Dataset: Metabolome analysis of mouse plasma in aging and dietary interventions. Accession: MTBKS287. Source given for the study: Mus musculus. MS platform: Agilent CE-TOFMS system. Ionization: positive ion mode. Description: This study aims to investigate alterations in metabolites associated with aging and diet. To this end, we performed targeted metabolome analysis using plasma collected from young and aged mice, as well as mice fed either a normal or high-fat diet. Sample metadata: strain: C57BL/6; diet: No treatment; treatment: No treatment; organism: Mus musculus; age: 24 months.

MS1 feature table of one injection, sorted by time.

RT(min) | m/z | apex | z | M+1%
8.75 | 93.092 | 5.4e3 | - | -
8.75 | 67.025 | 3.1e3 | - | -
8.77 | 66.747 | 4.0e3 | - | -
8.77 | 162.990 | 3.8e3 | - | -
8.78 | 116.997 | 4.9e3 | - | -
8.78 | 93.054 | 4.5e3 | - | -
8.78 | 68.022 | 3.7e3 | - | -
8.78 | 487.365 | 3.4e3 | - | -
8.79 | 311.254 | 4.6e3 | - | -
8.79 | 267.228 | 2.8e3 | - | -
8.80 | 311.260 | 4.6e3 | - | -
8.84 | 93.051 | 4.5e3 | - | -
8.84 | 297.245 | 2.6e3 | - | -
8.86 | 97.211 | 2.5e3 | - | -
8.87 | 66.160 | 1.3e4 | - | -
8.88 | 66.728 | 4.0e3 | - | -
8.88 | 67.418 | 2.3e3 | - | -
8.88 | 251.080 | 2.3e3 | - | -
8.89 | 66.230 | 8.2e3 | - | -
8.89 | 67.445 | 2.3e3 | - | -
8.90 | 129.033 | 1.0e4 | - | -
8.92 | 288.254 | 6.5e3 | - | -
8.92 | 83.149 | 2.6e3 | - | -
8.94 | 487.358 | 2.7e3 | - | -
8.95 | 355.287 | 5.0e3 | - | -
8.95 | 68.020 | 4.0e3 | - | -
8.95 | 182.033 | 2.3e3 | - | -
8.96 | 66.756 | 3.9e3 | - | -
8.97 | 101.013 | 2.8e3 | - | -
8.98 | 117.010 | 3.0e3 | - | -
8.99 | 66.733 | 4.2e3 | - | -
8.99 | 67.025 | 3.3e3 | - | -
8.99 | 487.366 | 3.0e3 | - | -
8.99 | 182.038 | 2.6e3 | - | -
9.02 | 67.209 | 3.1e3 | - | -
9.02 | 67.238 | 2.8e3 | - | -
9.03 | 116.986 | 5.6e3 | - | -
9.04 | 162.990 | 3.9e3 | - | -
9.04 | 101.009 | 2.5e3 | - | -
9.06 | 297.238 | 2.9e3 | 1 | 24
9.07 | 66.813 | 3.8e3 | - | -
9.08 | 65.996 | 8.7e3 | - | -
9.09 | 116.996 | 6.0e3 | - | -
9.09 | 162.995 | 3.9e3 | - | -
9.09 | 51.106 | 2.3e3 | - | -
9.10 | 101.012 | 2.8e3 | - | -
9.10 | 164.992 | 2.3e3 | - | -
9.13 | 66.413 | 5.9e3 | - | -
9.14 | 100.076 | 2.7e3 | - | -
9.15 | 66.936 | 3.2e3 | - | -
9.15 | 67.025 | 3.1e3 | - | -
9.15 | 183.211 | 2.3e3 | - | -
9.16 | 66.544 | 5.2e3 | - | -
9.17 | 68.067 | 2.5e3 | - | -
9.18 | 251.073 | 2.5e3 | - | -
9.19 | 66.281 | 7.0e3 | - | -
9.20 | 421.353 | 2.4e3 | 1 | 31
9.20 | 51.106 | 2.2e3 | - | -
9.22 | 55.037 | 1.1e4 | - | -
9.22 | 107.072 | 3.6e3 | - | -
9.23 | 68.997 | 5.8e3 | - | -
9.25 | 67.361 | 2.6e3 | - | -
9.25 | 182.037 | 2.4e3 | - | -
9.25 | 385.297 | 2.3e3 | - | -
9.27 | 93.050 | 4.2e3 | - | -
9.28 | 66.160 | 1.3e4 | - | -
9.28 | 64.961 | 2.3e3 | - | -
9.29 | 311.254 | 4.9e3 | - | -
9.30 | 66.188 | 1.2e4 | - | -
9.30 | 67.162 | 3.5e3 | - | -
9.32 | 69.000 | 4.7e3 | - | -
9.32 | 66.643 | 4.5e3 | - | -
9.32 | 68.020 | 4.0e3 | - | -
9.32 | 101.012 | 2.5e3 | - | -
9.32 | 106.087 | 2.4e3 | - | -
9.33 | 297.245 | 2.6e3 | - | -
9.33 | 68.068 | 2.5e3 | - | -
9.37 | 116.996 | 5.5e3 | - | -
9.38 | 355.280 | 5.9e3 | - | -
9.40 | 64.980 | 2.5e3 | - | -
9.43 | 67.503 | 2.3e3 | - | -
9.44 | 65.958 | 9.3e3 | - | -
9.44 | 66.855 | 3.4e3 | - | -
9.44 | 67.465 | 2.3e3 | - | -
9.45 | 93.050 | 4.3e3 | - | -
9.46 | 66.305 | 6.9e3 | - | -
9.47 | 66.794 | 3.5e3 | - | -
9.48 | 107.068 | 3.4e3 | - | -
9.48 | 183.211 | 2.7e3 | - | -
9.48 | 125.039 | 2.5e3 | - | -
9.48 | 64.951 | 2.4e3 | - | -
9.49 | 161.059 | 4.3e3 | - | -
9.50 | 67.436 | 2.3e3 | - | -
9.50 | 267.228 | 2.3e3 | - | -
9.52 | 66.888 | 3.6e3 | - | -
9.52 | 152.130 | 3.0e3 | - | -
9.52 | 165.007 | 2.4e3 | - | -
9.53 | 66.160 | 1.2e4 | - | -
9.55 | 93.054 | 3.9e3 | - | -
9.55 | 83.149 | 2.6e3 | - | -
9.56 | 355.287 | 5.9e3 | - | -
9.56 | 311.260 | 4.3e3 | - | -
9.56 | 162.995 | 3.7e3 | - | -
9.56 | 64.018 | 2.8e3 | - | -
9.56 | 101.009 | 2.6e3 | - | -
9.56 | 67.441 | 2.4e3 | - | -
9.57 | 66.295 | 6.9e3 | - | -
9.60 | 66.502 | 5.2e3 | - | -
9.60 | 197.229 | 2.4e3 | - | -
9.65 | 152.047 | 3.2e3 | - | -
9.65 | 385.290 | 2.8e3 | - | -
9.66 | 62.060 | 5.5e3 | - | -
9.66 | 116.996 | 4.8e3 | - | -
9.66 | 152.051 | 2.9e3 | - | -
9.66 | 101.013 | 2.3e3 | - | -
9.69 | 107.072 | 3.4e3 | - | -
9.73 | 487.365 | 2.7e3 | - | -
9.75 | 65.911 | 9.7e3 | - | -
9.76 | 67.266 | 2.8e3 | - | -
9.77 | 66.286 | 7.0e3 | - | -
9.77 | 311.260 | 4.5e3 | - | -
9.78 | 55.037 | 9.8e3 | - | -
9.79 | 66.389 | 6.0e3 | - | -
9.79 | 487.358 | 2.5e3 | - | -
9.80 | 413.323 | 3.7e3 | - | -
9.80 | 66.898 | 3.3e3 | - | -
9.82 | 93.088 | 4.3e3 | - | -
9.82 | 385.297 | 2.3e3 | - | -
9.82 | 164.992 | 2.3e3 | - | -
9.84 | 93.050 | 4.6e3 | - | -
9.86 | 487.366 | 3.2e3 | - | -
9.86 | 67.356 | 2.6e3 | - | -
9.88 | 355.281 | 5.8e3 | - | -
9.90 | 65.996 | 9.0e3 | - | -
9.90 | 147.041 | 7.4e3 | - | -
9.93 | 129.029 | 9.3e3 | - | -
9.93 | 66.024 | 8.8e3 | - | -
9.94 | 87.082 | 2.7e3 | - | -
9.94 | 67.380 | 2.4e3 | - | -
9.95 | 162.990 | 4.2e3 | - | -
9.95 | 66.804 | 3.6e3 | - | -
9.95 | 101.013 | 2.6e3 | - | -
9.96 | 107.069 | 3.7e3 | - | -
9.96 | 385.297 | 2.6e3 | - | -
9.97 | 311.260 | 4.2e3 | - | -
9.98 | 182.032 | 2.9e3 | - | -
9.99 | 66.992 | 3.0e3 | - | -
10.00 | 83.149 | 2.6e3 | - | -
10.00 | 385.290 | 2.3e3 | - | -
10.02 | 66.610 | 4.5e3 | - | -
10.02 | 101.009 | 2.5e3 | - | -
10.03 | 68.018 | 3.9e3 | - | -
10.04 | 65.911 | 9.5e3 | - | -
10.05 | 77.077 | 3.7e3 | - | -
10.06 | 66.502 | 5.3e3 | - | -
10.07 | 165.014 | 2.4e3 | - | -
10.08 | 93.054 | 4.1e3 | - | -
10.10 | 65.977 | 9.4e3 | - | -
10.10 | 107.072 | 3.8e3 | - | -
10.12 | 66.681 | 4.1e3 | - | -
10.12 | 64.913 | 2.5e3 | - | -
10.14 | 223.108 | 2.3e3 | - | -
10.15 | 66.512 | 5.0e3 | - | -
10.15 | 125.039 | 2.7e3 | - | -
10.15 | 101.012 | 2.6e3 | - | -
10.17 | 116.996 | 4.8e3 | - | -
10.18 | 164.984 | 2.4e3 | - | -
10.18 | 87.084 | 2.4e3 | - | -
10.19 | 66.846 | 3.6e3 | - | -
10.19 | 66.935 | 3.2e3 | - | -
10.20 | 55.037 | 1.0e4 | - | -
10.20 | 311.260 | 4.3e3 | - | -
10.20 | 51.106 | 2.3e3 | - | -
10.22 | 66.159 | 1.3e4 | - | -
10.22 | 66.028 | 8.6e3 | - | -
10.23 | 66.493 | 5.2e3 | - | -
10.23 | 152.130 | 3.2e3 | - | -
10.23 | 487.358 | 2.9e3 | - | -
10.24 | 87.080 | 2.6e3 | - | -
10.25 | 66.531 | 5.1e3 | - | -
10.25 | 429.319 | 2.3e3 | - | -
10.25 | 385.297 | 2.3e3 | - | -
10.26 | 65.752 | 1.3e4 | - | -
10.26 | 66.874 | 3.4e3 | - | -
10.26 | 67.025 | 3.2e3 | - | -
10.28 | 97.171 | 7.0e3 | - | -
10.28 | 97.203 | 4.0e3 | - | -
10.28 | 141.111 | 3.7e3 | - | -
10.29 | 71.070 | 9.9e3 | - | -
10.29 | 355.280 | 5.7e3 | - | -
10.30 | 65.916 | 9.6e3 | - | -
10.33 | 114.061 | 4.2e3 | - | -
10.36 | 116.996 | 4.5e3 | - | -
10.36 | 93.053 | 4.3e3 | - | -
10.36 | 182.032 | 3.1e3 | - | -
10.37 | 165.013 | 2.6e3 | - | -
10.38 | 68.024 | 3.9e3 | - | -
10.38 | 162.995 | 3.9e3 | - | -
10.38 | 152.047 | 3.2e3 | - | -
10.39 | 66.818 | 3.6e3 | - | -
10.39 | 251.073 | 2.7e3 | - | -
10.43 | 67.559 | 2.3e3 | - | -
10.45 | 105.109 | 5.0e3 | - | -
10.45 | 121.069 | 3.3e3 | - | -
10.45 | 182.037 | 2.3e3 | - | -
10.45 | 64.937 | 2.3e3 | - | -
10.47 | 66.160 | 1.3e4 | - | -
10.47 | 55.037 | 1.0e4 | - | -
10.48 | 66.968 | 3.2e3 | - | -
10.49 | 133.093 | 3.8e3 | - | -
10.54 | 101.013 | 2.7e3 | - | -
10.54 | 84.077 | 2.5e3 | - | -
10.55 | 162.990 | 4.3e3 | - | -
10.55 | 68.019 | 3.8e3 | - | -
10.55 | 385.290 | 2.5e3 | - | -
10.55 | 97.216 | 2.3e3 | - | -
10.56 | 66.277 | 7.0e3 | - | -
10.56 | 116.996 | 4.9e3 | - | -
10.57 | 311.260 | 4.0e3 | - | -
10.58 | 66.657 | 4.5e3 | - | -
10.58 | 67.167 | 3.5e3 | - | -
10.58 | 66.983 | 3.1e3 | - | -
10.59 | 66.582 | 4.7e3 | - | -
10.59 | 66.955 | 3.2e3 | - | -
10.59 | 51.106 | 2.3e3 | - | -
10.60 | 487.358 | 2.8e3 | - | -
10.62 | 55.037 | 1.0e4 | - | -
10.62 | 64.021 | 3.2e3 | - | -
10.62 | 67.025 | 3.1e3 | - | -
10.63 | 67.498 | 2.3e3 | - | -
10.64 | 162.995 | 3.6e3 | - | -
10.65 | 65.836 | 1.1e4 | - | -
10.68 | 66.181 | 1.2e4 | - | -
10.68 | 93.053 | 4.1e3 | - | -
10.68 | 64.980 | 2.9e3 | - | -
10.69 | 116.996 | 5.0e3 | - | -
10.69 | 66.530 | 4.9e3 | - | -
10.69 | 311.254 | 4.6e3 | - | -
10.69 | 83.149 | 2.6e3 | - | -
10.69 | 67.332 | 2.4e3 | - | -
10.70 | 66.756 | 3.9e3 | - | -
10.70 | 87.084 | 2.3e3 | - | -
10.72 | 165.014 | 2.5e3 | - | -
10.73 | 182.037 | 2.5e3 | - | -
10.77 | 55.037 | 1.0e4 | - | -
10.77 | 66.230 | 8.2e3 | - | -
10.78 | 65.991 | 9.0e3 | - | -
10.78 | 100.076 | 3.0e3 | - | -
10.78 | 67.290 | 2.5e3 | - | -
10.80 | 267.228 | 2.5e3 | - | -
10.82 | 413.322 | 3.8e3 | - | -
10.83 | 64.017 | 2.7e3 | - | -
10.83 | 101.013 | 2.4e3 | - | -
10.84 | 116.997 | 4.4e3 | - | -
10.84 | 182.038 | 2.5e3 | - | -
10.87 | 88.066 | 7.0e3 | - | -
10.89 | 69.000 | 4.7e3 | - | -
10.90 | 93.054 | 4.3e3 | - | -
10.90 | 162.990 | 3.5e3 | - | -
10.93 | 385.297 | 2.3e3 | - | -
10.95 | 297.238 | 2.4e3 | - | -
10.96 | 55.037 | 9.8e3 | - | -
10.96 | 162.995 | 3.6e3 | - | -
10.96 | 152.047 | 3.3e3 | - | -
10.97 | 137.032 | 2.9e3 | - | -
10.97 | 83.149 | 2.6e3 | - | -
10.98 | 487.358 | 3.3e3 | - | -
10.99 | 64.022 | 2.5e3 | - | -
11.00 | 203.078 | 2.8e3 | - | -
11.03 | 65.883 | 1.0e4 | - | -
11.03 | 165.007 | 2.4e3 | - | -
11.03 | 183.215 | 2.3e3 | - | -
11.04 | 101.009 | 2.7e3 | - | -
11.07 | 64.018 | 2.6e3 | - | -
11.10 | 182.032 | 2.7e3 | - | -
11.12 | 66.408 | 5.8e3 | - | -
11.12 | 68.996 | 5.3e3 | - | -
11.12 | 183.210 | 2.5e3 | - | -
11.15 | 114.067 | 8.8e3 | - | -
11.16 | 66.794 | 3.7e3 | - | -
11.16 | 413.330 | 3.2e3 | - | -
11.16 | 251.079 | 2.4e3 | - | -
11.16 | 101.012 | 2.3e3 | - | -
11.17 | 65.939 | 9.5e3 | - | -
11.17 | 107.072 | 3.4e3 | - | -
11.17 | 64.022 | 2.6e3 | - | -
11.18 | 66.954 | 3.3e3 | - | -
11.19 | 355.280 | 6.2e3 | - | -
11.19 | 101.009 | 2.8e3 | - | -
11.19 | 68.071 | 2.6e3 | - | -
11.20 | 66.587 | 4.7e3 | - | -
11.20 | 182.037 | 3.0e3 | - | -
11.20 | 137.036 | 2.3e3 | - | -
11.24 | 65.878 | 1.1e4 | - | -
11.24 | 487.365 | 2.9e3 | - | -
11.24 | 267.234 | 2.4e3 | - | -
11.25 | 93.051 | 4.5e3 | - | -
11.25 | 162.995 | 3.5e3 | - | -
11.26 | 165.021 | 2.4e3 | - | -
11.26 | 64.946 | 2.3e3 | - | -
11.27 | 67.356 | 2.5e3 | - | -
11.28 | 123.055 | 4.9e3 | - | -
11.28 | 67.455 | 2.3e3 | - | -
11.29 | 66.229 | 8.6e3 | - | -
11.29 | 66.502 | 5.4e3 | - | -
11.29 | 87.084 | 2.7e3 | - | -
11.33 | 66.160 | 1.3e4 | - | -
11.33 | 182.032 | 2.8e3 | - | -
11.33 | 385.290 | 2.3e3 | - | -
11.34 | 129.033 | 1.0e4 | - | -
11.34 | 64.984 | 2.7e3 | - | -
11.36 | 413.330 | 3.2e3 | - | -
11.37 | 107.072 | 3.6e3 | - | -
11.37 | 183.215 | 2.4e3 | - | -
11.38 | 64.020 | 2.7e3 | - | -
11.39 | 68.997 | 5.3e3 | - | -
11.39 | 297.244 | 2.6e3 | - | -
11.39 | 87.081 | 2.6e3 | - | -
11.39 | 385.297 | 2.4e3 | - | -
11.39 | 267.228 | 2.3e3 | - | -
11.42 | 116.996 | 5.3e3 | - | -
11.42 | 413.322 | 3.5e3 | - | -
11.42 | 83.149 | 2.6e3 | - | -
11.43 | 182.037 | 2.8e3 | - | -
11.44 | 67.162 | 3.5e3 | - | -
11.46 | 170.094 | 7.4e3 | - | -
11.46 | 66.375 | 6.1e3 | - | -
11.46 | 67.021 | 3.1e3 | - | -
11.49 | 66.940 | 3.1e3 | - | -
11.49 | 203.083 | 2.3e3 | - | -
11.50 | 316.286 | 3.2e3 | 1 | 32
11.52 | 311.254 | 4.9e3 | - | -
11.52 | 487.365 | 3.0e3 | - | -
11.52 | 183.210 | 2.3e3 | - | -
11.53 | 65.878 | 1.0e4 | - | -
11.53 | 68.076 | 2.6e3 | - | -
11.53 | 83.149 | 2.5e3 | - | -
11.56 | 68.023 | 3.7e3 | - | -
11.56 | 97.172 | 3.6e3 | - | -
11.56 | 165.014 | 2.5e3 | - | -
11.58 | 191.142 | 3.8e3 | - | -
11.59 | 311.260 | 4.1e3 | - | -
11.59 | 101.009 | 2.5e3 | - | -
11.63 | 107.072 | 3.4e3 | - | -
11.63 | 67.021 | 3.3e3 | - | -
11.63 | 67.361 | 2.4e3 | - | -
11.64 | 68.998 | 5.4e3 | - | -
11.64 | 66.907 | 3.2e3 | - | -
11.64 | 429.319 | 2.3e3 | - | -
11.65 | 129.029 | 1.0e4 | - | -
11.65 | 66.512 | 5.2e3 | - | -
11.65 | 66.629 | 4.4e3 | - | -
11.65 | 66.771 | 4.0e3 | - | -
11.66 | 65.865 | 1.1e4 | - | -
11.66 | 68.023 | 4.1e3 | - | -
11.68 | 93.050 | 4.3e3 | - | -
11.69 | 107.081 | 5.2e3 | - | -
11.70 | 66.992 | 3.0e3 | - | -
11.70 | 164.984 | 2.6e3 | - | -
11.72 | 66.028 | 8.5e3 | - | -
11.72 | 66.690 | 4.3e3 | - | -
11.72 | 64.018 | 3.2e3 | - | -
11.72 | 125.039 | 2.6e3 | - | -
11.73 | 66.460 | 5.3e3 | - | -
11.74 | 66.837 | 3.6e3 | - | -
11.74 | 162.990 | 3.6e3 | - | -
11.74 | 182.032 | 2.9e3 | - | -
11.74 | 67.219 | 2.9e3 | - | -
11.74 | 67.242 | 2.9e3 | - | -
11.74 | 97.211 | 2.4e3 | - | -
11.75 | 67.030 | 3.3e3 | - | -
11.75 | 203.156 | 2.9e3 | - | -
11.76 | 66.775 | 3.8e3 | - | -
11.76 | 83.149 | 2.6e3 | - | -
11.77 | 93.054 | 4.2e3 | - | -
11.78 | 66.277 | 7.4e3 | - | -
11.78 | 120.104 | 2.5e3 | - | -
11.79 | 66.568 | 4.8e3 | - | -
11.79 | 67.238 | 2.7e3 | - | -
11.79 | 101.009 | 2.4e3 | - | -
11.82 | 66.181 | 1.3e4 | - | -
11.82 | 87.081 | 2.6e3 | - | -
11.83 | 487.358 | 2.8e3 | - | -
11.83 | 165.007 | 2.5e3 | - | -
11.84 | 66.389 | 5.8e3 | - | -
11.84 | 182.037 | 2.6e3 | - | -
11.86 | 355.280 | 6.1e3 | - | -
11.87 | 65.799 | 1.3e4 | - | -
11.87 | 487.365 | 3.0e3 | - | -
11.87 | 64.867 | 2.3e3 | - | -
11.88 | 66.469 | 5.4e3 | - | -
11.89 | 67.484 | 2.3e3 | - | -
11.93 | 413.330 | 3.3e3 | - | -
11.93 | 67.436 | 2.3e3 | - | -
11.95 | 67.199 | 3.2e3 | - | -
11.95 | 67.398 | 2.5e3 | - | -
11.95 | 64.812 | 2.3e3 | - | -
12.00 | 97.169 | 4.7e3 | - | -
12.00 | 162.995 | 3.9e3 | - | -
12.00 | 64.904 | 2.3e3 | - | -
